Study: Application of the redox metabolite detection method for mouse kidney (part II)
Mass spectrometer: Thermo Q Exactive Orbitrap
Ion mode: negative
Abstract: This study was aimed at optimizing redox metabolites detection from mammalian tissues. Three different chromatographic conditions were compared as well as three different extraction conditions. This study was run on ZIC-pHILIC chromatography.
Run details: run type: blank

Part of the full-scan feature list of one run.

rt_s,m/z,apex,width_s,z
1151,300.905,3.5e4,13,-
1151,346.877,3.1e4,7,-
1151,240.871,2.9e4,4,-
1152,356.875,2.8e4,18,-
1152,145.087,2.6e4,6,-
1154,197.958,3.8e4,10,-
1154,516.800,3.0e4,3,-
1154,173.970,2.4e4,9,-
1155,157.051,3.5e4,18,-
1155,187.098,3.4e4,12,-
1155,362.855,3.3e4,6,-
1155,156.955,2.7e4,7,-
1155,138.988,2.4e4,9,-
1155,412.849,2.4e4,6,-
1155,406.870,2.4e4,4,-
1155,198.950,2.4e4,7,-
1157,378.858,3.7e4,3,-
1157,208.954,3.3e4,21,-
1157,292.192,2.6e4,4,-
1157,370.854,2.5e4,22,-
1158,377.860,3.0e4,7,-
1158,85.012,2.7e4,7,-
1160,343.871,4.3e4,10,-
1160,143.916,3.7e4,10,-
1160,371.067,3.3e4,4,-
1160,240.950,2.7e4,4,-
1160,290.888,2.7e4,4,-
1161,103.040,4.0e4,48,-
1161,319.884,3.2e4,9,-
1161,582.783,3.2e4,3,-
1161,221.182,3.0e4,3,-
1163,244.875,4.1e4,13,-
1163,312.902,3.9e4,28,-
1163,332.874,3.3e4,4,-
1163,143.035,3.2e4,6,-
1163,352.870,3.2e4,9,1
1163,341.869,3.1e4,21,-
1163,247.912,2.9e4,13,-
1163,476.820,2.6e4,6,-
1163,221.155,2.4e4,9,-
